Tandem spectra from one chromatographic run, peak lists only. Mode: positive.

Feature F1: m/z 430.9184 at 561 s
90.9779; 10%
96.9216; 4%
125.1230; 5%
151.0966; 4%
158.9657; 13%
226.9536; 100%
251.1346; 7%
252.8821; 13%
254.9911; 4%
294.9417; 8%
316.9671; 5%
354.3398; 6%
382.7602; 4%
386.1005; 5%
428.3067; 17%
429.2806; 25%
429.3059; 21%
429.3764; 17%

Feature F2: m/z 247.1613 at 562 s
83.0590; 3%
118.0681; 3%
124.0188; 3%
124.0870; 100%
125.0859; 3%
148.0874; 11%
165.1157; 6%
166.1237; 2%
169.0152; 3%
187.0021; 3%
191.0195; 2%
205.1193; 2%
206.0452; 2%
245.1092; 3%

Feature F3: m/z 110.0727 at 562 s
83.0619; 6%
110.0710; 100%

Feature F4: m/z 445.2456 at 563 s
107.9658; 13%
154.0821; 7%
158.9657; 11%
184.0728; 7%
184.8870; 7%
242.8602; 8%
242.9352; 7%
255.1196; 13%
257.1934; 6%
263.9514; 8%
331.9491; 16%
338.9894; 9%
343.0220; 7%
375.0049; 7%
399.2210; 7%
443.2296; 22%
443.3339; 100%
445.2404; 96%

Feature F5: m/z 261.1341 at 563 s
90.9760; 16%
99.0819; 7%
124.0861; 6%
126.0271; 10%
134.0846; 5%
148.0873; 7%
175.0620; 6%
179.1541; 5%
259.1298; 8%
261.1312; 100%

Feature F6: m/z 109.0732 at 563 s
108.0529; 6%
108.0796; 16%
109.0368; 4%
109.0750; 100%

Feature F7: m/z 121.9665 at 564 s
106.0608; 10%
121.9665; 100%

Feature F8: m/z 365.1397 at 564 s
87.0440; 13%
90.9759; 85%
129.9971; 11%
135.0259; 10%
158.9627; 100%
162.9960; 15%
184.8912; 38%
191.0075; 11%
195.1060; 10%
195.9741; 11%
226.9509; 49%
227.9553; 21%
231.0601; 11%
254.0745; 13%
280.0823; 13%
295.8929; 11%
334.1805; 12%
363.1384; 21%

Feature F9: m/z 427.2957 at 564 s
90.9772; 85%
101.0705; 25%
147.0120; 18%
158.9661; 63%
165.0898; 25%
173.9886; 19%
191.9005; 17%
216.9268; 17%
226.9047; 19%
226.9488; 100%
259.0141; 21%
299.0803; 21%
350.1473; 19%
358.1649; 17%
361.1775; 25%
370.2578; 17%
425.1777; 18%
425.2734; 29%

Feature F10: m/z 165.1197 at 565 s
81.0432; 9%
83.0609; 6%
107.0523; 11%
110.0563; 4%
121.0497; 5%
121.0832; 3%
123.8947; 3%
124.0877; 100%
125.0744; 8%
135.1033; 5%
136.9672; 3%
147.0859; 4%
148.0844; 10%

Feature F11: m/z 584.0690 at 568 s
87.9758; 24%
107.9663; 24%
124.0879; 24%
132.9895; 25%
139.0377; 25%
177.1207; 29%
181.0482; 23%
184.8860; 38%
195.9705; 68%
197.1166; 23%
216.9176; 30%
263.9583; 76%
321.9152; 26%
399.9233; 27%
467.9499; 32%
559.9008; 42%
582.3749; 100%
584.0717; 60%

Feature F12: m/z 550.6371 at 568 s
80.9357; 72%
89.0638; 67%
101.0690; 74%
123.0501; 65%
135.1185; 61%
158.9752; 70%
184.8951; 78%
216.9250; 72%
243.9431; 65%
286.1061; 67%
290.2200; 67%
351.1808; 74%
381.1213; 63%
382.2375; 87%
393.2578; 63%
509.4080; 65%
521.1764; 100%
548.3132; 83%

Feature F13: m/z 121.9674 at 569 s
83.0612; 24%
121.9669; 100%

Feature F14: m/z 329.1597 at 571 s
90.9743; 24%
95.0801; 8%
105.0059; 8%
124.0861; 20%
146.9646; 9%
149.0585; 10%
150.0673; 7%
158.9609; 10%
180.0553; 6%
197.0755; 18%
207.1239; 16%
228.0416; 7%
240.2699; 10%
241.1245; 7%
255.1180; 11%
287.0317; 7%
327.1776; 9%
329.1600; 100%

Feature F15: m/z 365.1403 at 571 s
90.9771; 11%
104.9916; 5%
130.0787; 7%
137.0641; 5%
153.0915; 5%
158.9634; 22%
163.0971; 5%
186.8815; 5%
193.0844; 5%
226.9510; 33%
236.0793; 6%
304.2416; 8%
321.1395; 5%
363.1520; 12%
363.1778; 8%
363.2290; 10%
363.2722; 8%
365.1400; 100%

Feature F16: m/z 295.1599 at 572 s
87.9768; 6%
90.9764; 100%
91.0782; 5%
151.0089; 4%
151.1485; 5%
158.9630; 44%
170.0323; 5%
175.0986; 7%
184.8870; 7%
189.1209; 9%
221.1164; 11%
226.9465; 39%
237.1093; 7%
247.1702; 5%
248.9706; 4%
254.1455; 6%
293.1341; 4%
293.1779; 4%

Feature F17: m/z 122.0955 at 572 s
84.0433; 16%
96.0828; 14%
118.8941; 22%
122.0946; 100%

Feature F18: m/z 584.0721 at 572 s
80.9440; 22%
90.9735; 53%
99.0791; 20%
157.1208; 29%
158.9512; 18%
195.9742; 35%
244.0372; 20%
263.9621; 31%
331.9444; 28%
368.9559; 19%
399.9322; 24%
494.8977; 24%
581.2486; 26%
581.2960; 22%
581.3788; 25%
582.2747; 24%
582.3690; 71%
584.0656; 100%

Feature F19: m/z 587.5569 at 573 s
190.0220; 5%
190.8980; 5%
226.9440; 7%
235.9642; 10%
252.9635; 5%
322.7321; 4%
352.8971; 7%
369.0065; 7%
386.9823; 5%
397.2179; 5%
405.0518; 4%
494.8963; 15%
516.9736; 5%
583.3801; 5%
584.3995; 15%
584.7280; 9%
585.0685; 11%
587.5483; 100%

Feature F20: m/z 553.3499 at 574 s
177.0865; 8%
195.9699; 13%
216.8966; 13%
226.9469; 11%
252.9687; 8%
271.2458; 8%
298.3436; 13%
301.2217; 8%
327.2004; 9%
337.1084; 9%
517.3069; 8%
550.5261; 11%
550.6371; 100%
550.8797; 9%
551.3597; 15%
551.5832; 10%
551.6331; 69%
553.3484; 67%

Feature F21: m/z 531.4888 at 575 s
89.0621; 4%
90.9758; 13%
145.8800; 3%
158.9653; 4%
184.8913; 5%
190.0315; 4%
191.0187; 3%
226.9505; 28%
227.9574; 5%
228.9611; 7%
294.9627; 3%
297.1345; 3%
393.9979; 3%
396.9814; 3%
411.1593; 4%
529.3611; 3%
529.6641; 3%
531.4882; 100%

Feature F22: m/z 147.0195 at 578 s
87.0190; 2%
104.0439; 2%
105.9616; 2%
122.9751; 6%
123.9643; 100%
130.0226; 3%
132.9656; 2%
133.9599; 12%

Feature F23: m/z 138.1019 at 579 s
97.0757; 4%
120.0823; 5%
138.1042; 100%

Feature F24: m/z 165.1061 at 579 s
82.0657; 4%
84.0444; 4%
107.0628; 11%
122.0991; 2%
123.0595; 3%
124.0579; 3%
124.0874; 100%
125.0704; 7%
136.0987; 2%
147.0867; 2%
148.0898; 8%
149.0713; 2%
151.0807; 3%

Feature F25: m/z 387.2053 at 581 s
80.9455; 13%
148.9484; 10%
153.0277; 9%
154.0139; 9%
162.8978; 9%
169.0321; 18%
172.1998; 10%
184.8856; 15%
195.9688; 10%
216.9275; 12%
218.9197; 10%
251.0124; 10%
255.1129; 10%
316.0981; 9%
341.1961; 20%
344.0585; 10%
385.2615; 73%
387.2030; 100%

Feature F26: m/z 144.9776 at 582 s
121.9659; 100%
122.9703; 4%
123.9647; 3%
131.9622; 15%
144.9816; 27%

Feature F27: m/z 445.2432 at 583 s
87.0448; 7%
90.9735; 6%
107.9677; 12%
122.0306; 9%
181.0895; 7%
195.9707; 8%
255.1180; 7%
263.9634; 12%
280.9180; 7%
331.9471; 22%
341.1923; 9%
390.1416; 8%
399.2227; 9%
405.1717; 7%
443.2566; 12%
443.2867; 16%
443.3316; 38%
445.2420; 100%

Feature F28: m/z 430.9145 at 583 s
90.9756; 19%
125.0957; 6%
133.0695; 6%
158.9306; 6%
158.9656; 29%
210.9517; 9%
222.9887; 7%
226.9528; 100%
228.9613; 7%
243.0376; 8%
299.3443; 6%
317.8747; 7%
370.1655; 10%
373.1641; 6%
410.2682; 8%
428.3104; 35%
429.2235; 14%
429.2842; 51%

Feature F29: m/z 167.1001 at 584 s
85.0309; 4%
108.9982; 5%
109.0554; 5%
123.0763; 3%
123.0953; 3%
124.0491; 4%
124.0876; 100%
125.0737; 7%
140.0504; 2%
140.0732; 3%
148.0852; 3%
148.1008; 4%
149.0839; 7%
151.0147; 6%
151.9910; 3%
167.0962; 29%

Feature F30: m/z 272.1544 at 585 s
148.0854; 13%
159.0422; 6%
161.0790; 5%
169.0939; 10%
186.1250; 6%
189.1130; 10%
230.1402; 100%
231.1249; 32%
233.9958; 9%
244.1248; 5%
249.9651; 4%
270.2803; 22%
270.3143; 4%
272.1519; 68%

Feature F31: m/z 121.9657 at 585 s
78.9532; 9%
82.0663; 9%
121.9660; 100%

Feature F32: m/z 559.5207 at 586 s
101.0730; 9%
191.0307; 10%
195.9745; 13%
196.8706; 13%
216.9169; 8%
255.0580; 11%
286.9909; 9%
294.1768; 8%
422.8152; 9%
507.3495; 9%
515.3431; 14%
522.0128; 8%
533.3585; 10%
536.3622; 8%
556.3907; 9%
557.4219; 19%
557.4981; 22%
559.5198; 100%

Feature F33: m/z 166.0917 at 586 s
83.0603; 4%
123.0519; 2%
123.0937; 2%
124.0873; 100%
125.0434; 2%
125.0841; 5%
148.0868; 6%

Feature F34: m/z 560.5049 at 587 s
87.0460; 16%
90.9773; 51%
125.9417; 12%
130.0504; 13%
138.1667; 14%
151.0485; 12%
158.9659; 12%
175.0380; 15%
195.9741; 12%
211.0909; 13%
223.0968; 12%
226.9509; 29%
259.1296; 12%
278.1298; 12%
516.3101; 16%
557.3826; 19%
557.5235; 12%
560.5109; 100%

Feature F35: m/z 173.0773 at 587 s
94.0670; 8%
116.0742; 9%
120.0472; 8%
130.0594; 18%
146.0724; 8%
173.0786; 100%

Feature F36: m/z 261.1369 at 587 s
90.9772; 71%
92.9808; 23%
124.0528; 24%
126.0279; 100%
132.9861; 18%
133.9863; 20%
151.0658; 16%
158.9632; 47%
188.1163; 17%
200.1176; 23%
203.1193; 16%
215.0538; 14%
215.9934; 33%

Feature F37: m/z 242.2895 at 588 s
85.1009; 53%
90.9766; 82%
106.9497; 100%
107.9670; 88%
152.9670; 46%
172.9808; 29%
173.9863; 22%
174.0130; 32%
184.8914; 24%
213.9801; 100%
229.0968; 40%

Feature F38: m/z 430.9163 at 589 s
90.9765; 22%
98.1086; 8%
120.9879; 7%
158.9642; 24%
159.9611; 6%
165.0949; 7%
219.0366; 10%
226.9528; 100%
245.0426; 7%
258.0211; 9%
281.9137; 9%
294.1239; 7%
295.9002; 10%
298.9490; 7%
383.2559; 7%
428.3056; 26%
429.2318; 6%
429.2955; 25%

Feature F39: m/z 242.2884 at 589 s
89.9934; 6%
90.9743; 6%
106.9318; 4%
107.9670; 4%
127.1456; 7%
145.0763; 4%
160.0827; 9%
182.0584; 4%
195.9715; 18%
202.1356; 4%
226.0853; 5%
236.9966; 5%
242.2874; 100%

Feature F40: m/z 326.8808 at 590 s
90.9764; 100%
95.0501; 4%
103.9990; 6%
148.0132; 8%
158.9657; 26%
170.0340; 4%
173.9914; 4%
189.0029; 4%
189.0781; 4%
190.0194; 6%
190.9025; 5%
191.0118; 5%
195.9834; 4%
197.0816; 8%
208.9153; 4%
261.9707; 4%
280.9823; 5%
325.2170; 7%

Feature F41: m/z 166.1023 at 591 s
80.9469; 2%
81.0416; 6%
83.0591; 4%
84.0462; 3%
85.0378; 3%
107.0604; 6%
109.0492; 2%
124.0566; 2%
124.0867; 100%
125.0713; 17%
126.0900; 3%
127.0491; 3%
137.1130; 3%
148.0865; 9%
149.0843; 6%
151.0133; 3%

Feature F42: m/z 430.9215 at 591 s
80.9496; 9%
90.9768; 27%
136.0127; 7%
147.0179; 9%
148.0128; 7%
158.9677; 12%
176.9783; 10%
190.9062; 9%
217.9462; 6%
226.9527; 100%
227.1376; 10%
227.9541; 6%
271.9749; 7%
319.1866; 8%
428.2729; 9%
428.3197; 12%
428.9801; 6%
429.2896; 28%

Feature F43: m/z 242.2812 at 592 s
90.9792; 66%
97.1018; 30%
106.9507; 28%
107.9646; 51%
115.0544; 34%
131.0393; 31%
176.0792; 28%
185.1059; 30%
195.9743; 36%
212.1102; 44%
229.9556; 100%
234.1274; 56%

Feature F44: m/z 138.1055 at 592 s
85.0775; 5%
96.0687; 6%
97.0768; 6%
109.0765; 3%
138.1031; 100%

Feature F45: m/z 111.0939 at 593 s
106.0150; 20%
111.0925; 100%

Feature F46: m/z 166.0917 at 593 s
84.0425; 4%
85.0433; 2%
109.0770; 2%
124.0873; 100%
125.0773; 8%
126.0640; 2%
126.8529; 2%
148.0891; 14%
149.0861; 2%

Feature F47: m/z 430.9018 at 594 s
90.9766; 38%
158.0227; 5%
158.9673; 20%
202.1834; 6%
226.9072; 7%
226.9540; 100%
230.9861; 5%
259.0047; 5%
295.8973; 5%
298.3492; 5%
298.9709; 5%
317.8760; 5%
395.0180; 5%
416.2603; 6%
428.2518; 5%
428.3047; 12%
429.2399; 8%
429.2838; 50%

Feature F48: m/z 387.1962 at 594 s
99.0774; 5%
128.9493; 5%
137.1331; 5%
168.0403; 8%
169.0284; 8%
213.9780; 5%
221.1500; 5%
238.1429; 5%
238.9719; 5%
241.9797; 6%
249.9116; 5%
258.1340; 6%
283.1510; 8%
311.1494; 6%
342.0143; 5%
385.1877; 19%
385.2584; 41%
387.1987; 100%

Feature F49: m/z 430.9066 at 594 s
90.9753; 24%
101.0722; 7%
125.9772; 7%
158.9651; 37%
160.1378; 9%
161.0193; 7%
175.9518; 7%
177.0919; 7%
226.9537; 100%
227.9432; 7%
241.1400; 7%
316.9739; 10%
363.2190; 8%
367.1885; 7%
373.2541; 7%
397.1807; 8%
428.3088; 29%
429.2899; 63%

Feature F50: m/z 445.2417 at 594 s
83.0647; 12%
175.0336; 11%
183.0675; 9%
184.8992; 14%
195.9704; 16%
197.0789; 15%
242.9312; 10%
243.9410; 27%
263.9563; 26%
331.9565; 16%
351.1237; 9%
359.2197; 8%
399.2392; 8%
400.2432; 12%
443.2256; 20%
443.2660; 14%
443.3294; 69%
445.2440; 100%

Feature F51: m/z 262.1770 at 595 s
87.9129; 28%
90.9730; 20%
126.0260; 100%
158.9664; 72%
164.1037; 30%
178.0240; 25%
195.0085; 20%
215.8903; 20%
217.1601; 22%
218.1653; 18%
220.1429; 27%
222.9774; 25%

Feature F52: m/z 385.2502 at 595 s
90.9735; 14%
121.0627; 8%
126.0611; 9%
168.0400; 12%
173.9879; 7%
175.1402; 11%
181.0628; 8%
183.0656; 17%
197.0791; 19%
237.1024; 8%
251.0617; 11%
255.1182; 11%
312.1626; 8%
315.1416; 8%
341.1906; 29%
371.1791; 8%
383.1782; 12%
383.2773; 100%

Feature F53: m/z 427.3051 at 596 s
83.0598; 7%
90.9779; 14%
147.0178; 11%
158.9650; 14%
182.0859; 8%
192.0192; 6%
223.1026; 7%
226.8906; 6%
226.9271; 9%
226.9521; 15%
295.1430; 6%
297.9452; 8%
301.1450; 6%
360.1919; 7%
362.9320; 7%
425.2100; 10%
425.3004; 10%
427.3068; 100%

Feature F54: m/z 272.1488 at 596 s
90.9753; 9%
99.0824; 9%
124.0852; 7%
148.0866; 17%
159.0371; 10%
189.1166; 6%
230.1016; 6%
230.1404; 82%
230.2203; 7%
231.1235; 11%
232.0989; 6%
232.1233; 7%
254.1125; 6%
254.2512; 13%
270.1977; 11%
270.2793; 73%
270.3209; 11%
272.1472; 100%

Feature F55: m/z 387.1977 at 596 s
80.9365; 7%
152.0057; 8%
158.9623; 7%
164.0728; 9%
166.0630; 8%
168.0377; 12%
190.0215; 8%
191.0175; 13%
213.9830; 9%
254.0436; 8%
255.1178; 10%
255.1614; 6%
295.1848; 7%
323.0542; 9%
341.1939; 19%
385.1937; 14%
385.2644; 41%
387.1977; 100%

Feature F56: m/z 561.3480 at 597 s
87.0419; 5%
90.9754; 10%
115.0886; 5%
156.9547; 6%
158.9657; 12%
216.0652; 5%
226.9522; 6%
258.9989; 9%
264.9346; 5%
310.3065; 8%
432.3753; 5%
469.3228; 5%
473.1544; 5%
514.0092; 5%
515.3223; 12%
558.3000; 5%
559.3783; 96%
559.5170; 100%

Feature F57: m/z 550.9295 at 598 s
128.9543; 33%
144.1168; 33%
226.9504; 84%
229.1500; 38%
237.1101; 32%
255.1212; 30%
264.9690; 38%
267.1188; 30%
324.0174; 45%
333.0108; 32%
346.9995; 49%
368.9597; 42%
419.9776; 33%
421.1149; 38%
483.2705; 50%
513.3819; 36%
548.2702; 100%
549.3354; 58%

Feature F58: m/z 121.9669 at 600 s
121.0520; 5%
121.9426; 8%
121.9661; 100%
122.0724; 29%
122.0972; 74%

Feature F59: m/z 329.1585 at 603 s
80.0160; 7%
90.9764; 40%
121.0599; 6%
123.9390; 5%
126.0257; 7%
148.0906; 6%
162.9972; 6%
184.8860; 6%
204.1123; 5%
205.1427; 7%
207.1251; 26%
225.0645; 6%
237.1555; 6%
241.0004; 6%
253.1466; 5%
255.1171; 9%
283.1510; 16%
329.1618; 100%

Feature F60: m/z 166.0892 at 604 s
84.0435; 6%
84.0785; 3%
107.0558; 5%
108.0439; 3%
124.0868; 100%
124.1257; 3%
125.0863; 9%
126.0691; 3%
148.0882; 3%
149.0697; 4%
150.0662; 3%
161.8138; 2%

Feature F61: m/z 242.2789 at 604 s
85.1008; 100%
90.9750; 59%
107.9685; 83%
133.0667; 41%
135.0018; 43%
147.0018; 45%
172.9742; 34%
186.1105; 45%
194.9951; 34%
198.1824; 28%
200.1300; 29%
216.1104; 41%

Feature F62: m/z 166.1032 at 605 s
84.0442; 9%
109.0763; 2%
124.0875; 100%
125.0740; 4%
125.0903; 16%
126.0727; 2%
138.1055; 2%
147.0937; 3%
148.0892; 5%
151.0129; 3%

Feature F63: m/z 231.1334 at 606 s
79.0524; 40%
104.0107; 100%
124.0894; 32%
138.1115; 33%
147.0183; 33%
148.0810; 75%
150.0832; 67%
151.1042; 35%
175.1042; 72%
189.1107; 30%
190.0918; 47%
190.9834; 35%

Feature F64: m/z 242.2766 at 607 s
86.1076; 30%
87.9768; 23%
90.9763; 58%
94.8808; 21%
101.0594; 36%
106.9550; 36%
107.9667; 68%
113.0570; 22%
134.0735; 23%
162.1127; 42%
172.1138; 21%
182.1206; 29%
189.1091; 21%
195.9715; 100%
200.1431; 21%
202.1112; 24%
224.1169; 28%
240.2460; 30%

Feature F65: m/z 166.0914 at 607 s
83.0602; 6%
84.0440; 9%
123.0613; 3%
123.0926; 4%
124.0877; 100%
125.0544; 2%
125.0741; 10%
125.0851; 11%
126.0788; 2%
148.0878; 3%
149.0826; 4%

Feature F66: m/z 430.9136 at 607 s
90.9779; 27%
148.0135; 7%
158.9642; 36%
169.1058; 5%
196.0611; 5%
226.9523; 100%
227.9610; 14%
237.0383; 5%
263.1715; 7%
295.1153; 5%
325.1850; 7%
330.9754; 5%
360.9519; 6%
371.2198; 5%
399.8836; 5%
428.3187; 23%
429.2778; 30%
429.3588; 5%

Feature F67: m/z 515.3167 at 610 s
90.9770; 36%
140.0834; 16%
158.9665; 17%
195.9704; 29%
226.9459; 16%
233.0300; 35%
248.0474; 14%
263.9574; 17%
311.1288; 21%
315.0872; 14%
325.2063; 18%
331.9498; 26%
337.1038; 17%
376.2169; 15%
399.9307; 25%
411.2876; 17%
513.2343; 14%
515.3201; 100%

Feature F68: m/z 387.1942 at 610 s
169.0416; 19%
170.0303; 21%
183.0643; 15%
197.0863; 22%
207.0941; 18%
234.0260; 17%
235.0298; 18%
254.0475; 13%
254.1507; 13%
259.1295; 16%
280.9814; 19%
318.1036; 22%
341.2043; 13%
341.9844; 18%
342.2055; 26%
385.1934; 15%
385.2570; 100%
385.3029; 24%

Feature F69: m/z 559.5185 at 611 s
87.0429; 12%
106.9835; 9%
158.9656; 12%
190.9698; 10%
203.1271; 12%
226.9483; 15%
259.0019; 9%
284.1546; 9%
287.0444; 11%
352.8914; 11%
428.2764; 9%
489.1942; 11%
515.3199; 12%
557.3662; 10%
557.4392; 11%
557.5121; 11%
557.5636; 15%
559.5168; 100%

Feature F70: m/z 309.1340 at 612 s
87.9757; 15%
150.1016; 8%
169.0481; 7%
172.9780; 8%
173.0757; 8%
173.9853; 23%
213.9747; 6%
221.0252; 11%
221.1111; 7%
235.1346; 9%
237.0470; 9%
263.1322; 8%
263.9682; 10%
270.7338; 8%
271.1953; 8%
307.1405; 9%
307.2172; 16%
309.1320; 100%

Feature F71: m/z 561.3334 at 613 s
90.9755; 5%
141.1045; 6%
158.9684; 10%
187.0083; 6%
190.0191; 6%
226.9509; 14%
258.9594; 6%
282.2887; 12%
310.3141; 9%
372.9791; 8%
514.0065; 5%
515.3192; 6%
558.2916; 6%
559.2985; 7%
559.3771; 82%
559.4445; 10%
559.5239; 51%
561.3264; 100%

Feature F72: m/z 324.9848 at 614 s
87.9756; 11%
90.9771; 100%
101.0582; 6%
105.0034; 14%
145.0869; 7%
152.9636; 8%
156.1743; 6%
158.9635; 42%
173.9853; 16%
190.0193; 8%
213.9798; 12%
249.1078; 6%
255.0475; 7%
258.0117; 9%
265.0681; 6%
280.9898; 8%
323.1454; 16%
323.2056; 7%

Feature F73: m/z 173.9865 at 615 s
104.0106; 32%
107.9667; 58%
133.0725; 48%
134.0959; 52%
173.9879; 100%

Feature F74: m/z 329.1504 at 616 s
82.0360; 45%
82.9419; 42%
90.9794; 89%
95.0483; 42%
119.0877; 42%
137.0585; 46%
158.9629; 100%
183.0615; 40%
193.0488; 38%
240.2735; 40%
254.1458; 42%
263.9588; 82%
278.1285; 40%
284.9992; 48%
290.9532; 49%
327.1438; 57%
327.1700; 43%
327.2231; 45%

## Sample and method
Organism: Homo sapiens
Instrument: impact
Run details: method: C18 reverse phase, ESI positive, Maxis Impact HD; extract: ethanol-water (9:1); clinical group: healthy; material: feces; time: day 18
Data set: Malawi Legume Study
